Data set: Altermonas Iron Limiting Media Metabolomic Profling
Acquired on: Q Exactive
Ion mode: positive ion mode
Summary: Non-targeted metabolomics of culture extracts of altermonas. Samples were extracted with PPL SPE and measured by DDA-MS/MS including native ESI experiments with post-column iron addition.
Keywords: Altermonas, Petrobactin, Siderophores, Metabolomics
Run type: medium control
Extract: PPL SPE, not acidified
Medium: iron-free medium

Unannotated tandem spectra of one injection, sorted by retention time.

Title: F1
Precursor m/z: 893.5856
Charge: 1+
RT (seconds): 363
#mass/charge,Relative
285.1809,100
444.2705,84
299.1964,37
239.1754,13
241.1544,7
313.1764,5
253.1915,4

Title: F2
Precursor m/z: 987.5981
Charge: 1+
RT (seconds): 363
#mass/charge,Relative
538.2807,100
148.0040,57
520.2701,39
413.2667,39
484.2494,33
395.2560,32
502.2601,32
472.3051,7
359.2338,6

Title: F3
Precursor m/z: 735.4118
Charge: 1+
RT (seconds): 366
#mass/charge,Relative
177.0883,100
207.0989,79
283.1512,44
253.1407,17
329.1931,16
223.1302,8
301.1618,6
237.1095,5
193.1198,5

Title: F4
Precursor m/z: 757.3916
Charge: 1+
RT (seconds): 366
#mass/charge,Relative
757.3929,100
337.1594,49
177.0884,20
207.0990,8
381.1867,6
413.2119,2

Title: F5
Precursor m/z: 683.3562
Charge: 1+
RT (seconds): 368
#mass/charge,Relative
337.1594,100
369.1857,22
683.3559,21

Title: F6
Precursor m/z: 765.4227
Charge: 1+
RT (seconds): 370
#mass/charge,Relative
177.0884,100
207.0990,83
283.1513,44
253.1408,12
329.1928,8
267.1198,6
301.1619,5
223.1302,4

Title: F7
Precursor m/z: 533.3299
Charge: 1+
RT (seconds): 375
#mass/charge,Relative
462.2673,100
337.2524,41
480.2776,24
126.0221,21
319.2416,20
209.1324,12
498.2876,10
227.1429,9
208.0638,8
199.1483,6
213.1638,5
227.1785,5
159.1169,4

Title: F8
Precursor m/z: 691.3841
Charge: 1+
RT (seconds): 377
#mass/charge,Relative
177.0884,100
207.0990,89
283.1513,64
301.1621,12
163.0727,11
253.1410,9
269.1354,5
239.1254,4

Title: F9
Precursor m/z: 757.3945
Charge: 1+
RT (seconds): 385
#mass/charge,Relative
757.3934,100
177.0882,24
337.1595,20
207.0999,9
727.3802,7
695.3546,7
369.1870,6
413.2108,6
221.1151,5
381.1898,4
308.0324,4
367.1712,4
308.0601,3
310.1536,3

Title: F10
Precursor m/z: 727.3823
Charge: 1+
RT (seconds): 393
#mass/charge,Relative
727.3806,100
177.0881,20
337.1598,18
413.2133,9
207.0994,8
369.1853,7
723.7389,3
340.9183,3
86.0604,3
451.2098,3
123.9927,3

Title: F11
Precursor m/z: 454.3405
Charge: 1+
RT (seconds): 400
#mass/charge,Relative
159.1169,100
377.2588,53
219.1493,24
317.2265,16
413.0903,6
89.0603,4

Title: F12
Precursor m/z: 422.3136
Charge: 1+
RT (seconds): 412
#mass/charge,Relative
159.1169,100
377.2587,28
219.1493,20

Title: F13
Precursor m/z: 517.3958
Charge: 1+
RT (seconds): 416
#mass/charge,Relative
517.3917,100
229.0016,95
214.9859,43
213.0072,29
247.0115,19
257.0338,19
239.0583,16
232.9964,15
197.0118,14
255.0528,13
198.9919,9
225.0433,8
230.9819,8
241.0370,7

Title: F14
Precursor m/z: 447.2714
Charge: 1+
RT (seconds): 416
#mass/charge,Relative
447.2706,100
288.2315,11
321.1301,3
232.1695,2
82.9900,2
290.2469,1
140.0441,1
86.0608,1
308.0455,1
219.1606,1
77.0127,1
199.0579,1
358.7342,1
117.9584,1

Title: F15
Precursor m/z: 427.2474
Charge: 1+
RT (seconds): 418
#mass/charge,Relative
427.2468,100
301.1425,5
215.1397,5
315.1210,5
315.1575,4
167.1057,4
153.0887,4
189.0164,3
201.1974,3
307.1595,2
171.0058,2
229.0026,2
313.0437,1
317.0335,1

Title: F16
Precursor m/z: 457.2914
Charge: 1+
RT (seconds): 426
#mass/charge,Relative
457.2925,100
165.0884,33
195.0990,14
315.1565,8
241.1404,3
439.3223,2
171.0166,2
331.1524,1

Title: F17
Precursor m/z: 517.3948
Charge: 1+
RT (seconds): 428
#mass/charge,Relative
229.0015,100
517.3922,91
214.9855,49
213.0059,27
257.0328,27
239.0567,23
247.0115,21
197.0117,19
232.9956,16
230.9809,15
221.0446,15
255.0530,15
198.9913,11
248.9910,11

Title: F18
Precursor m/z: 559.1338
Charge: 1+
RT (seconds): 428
#mass/charge,Relative
559.1323,100
518.3977,19
229.0018,11
213.0069,7
308.0411,5
308.0691,4
77.0118,4
428.9279,4
214.9849,3
257.1206,3
150.0246,3
191.8429,3

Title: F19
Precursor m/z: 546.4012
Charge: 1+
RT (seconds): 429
#mass/charge,Relative
546.4071,100
241.0706,37
297.1342,24
169.0494,14
197.0809,13
195.0655,13
427.2675,11
151.0757,8
213.0755,8
223.0599,8
307.1574,7
167.0706,5
371.2074,4
149.0597,4

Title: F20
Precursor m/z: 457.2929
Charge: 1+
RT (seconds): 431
#mass/charge,Relative
457.2920,100
315.1567,20
171.0154,10
165.0883,7
197.0671,4
195.0994,4
434.3552,3
172.0148,3
198.0692,2
153.0034,2
189.0167,2
155.0202,2
315.1900,1
156.0199,1

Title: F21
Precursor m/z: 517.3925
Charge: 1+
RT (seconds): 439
#mass/charge,Relative
229.0015,100
517.3901,89
214.9860,41
213.0065,25
257.0334,21
247.0121,19
255.0542,15
239.0587,12
197.0123,12
198.9907,12
232.9967,11
241.0378,10
230.9814,8
225.0430,8

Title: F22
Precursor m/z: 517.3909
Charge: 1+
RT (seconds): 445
#mass/charge,Relative
229.0015,100
517.3933,96
214.9860,45
213.0075,24
247.0119,24
257.0316,21
197.0125,17
239.0592,16
255.0551,16
232.9963,14
248.9922,13
198.9917,10
230.9802,9
308.0403,8

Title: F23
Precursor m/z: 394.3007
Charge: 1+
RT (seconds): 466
#mass/charge,Relative
394.3012,100
185.1652,17
86.0970,14
90.9774,7
308.0853,7
308.0556,6
136.0752,5
151.0284,4
213.1604,4
368.7716,4
84.9559,4
116.0948,4
335.1689,4

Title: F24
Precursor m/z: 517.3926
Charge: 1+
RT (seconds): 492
#mass/charge,Relative
517.3921,100
229.0016,96
214.9859,50
213.0065,29
247.0126,22
257.0334,20
255.0537,18
239.0586,17
197.0112,14
225.0425,13
230.9810,12
198.9913,12
248.9913,12
232.9955,11

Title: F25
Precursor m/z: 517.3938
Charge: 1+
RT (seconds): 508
#mass/charge,Relative
229.0016,100
517.3924,83
214.9860,53
257.0331,24
247.0125,22
213.0060,22
255.0543,21
197.0116,15
225.0422,13
239.0572,12
230.9806,12
248.9918,11
308.1276,11
241.0382,9

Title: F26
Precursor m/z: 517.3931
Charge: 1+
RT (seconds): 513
#mass/charge,Relative
229.0015,100
517.3926,80
214.9858,53
213.0063,24
247.0125,23
257.0326,16
198.9906,14
232.9960,14
464.2797,14
255.0528,13
197.0122,13
239.0580,12
230.9805,11
308.1290,9

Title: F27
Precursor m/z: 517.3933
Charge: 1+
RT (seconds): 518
#mass/charge,Relative
229.0017,100
517.3931,78
214.9861,49
213.0069,24
257.0333,22
247.0122,21
255.0532,17
464.2821,16
197.0117,14
232.9963,11
230.9808,10
308.1099,10
198.9912,10
239.0579,10

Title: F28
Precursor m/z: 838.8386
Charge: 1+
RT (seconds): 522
#mass/charge,Relative
226.9516,100
158.9641,43
90.9772,29
362.9265,22
430.9147,21
498.9009,5

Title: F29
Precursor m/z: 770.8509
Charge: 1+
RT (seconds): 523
#mass/charge,Relative
226.9516,100
158.9642,55
90.9772,36
362.9266,25
430.9138,9
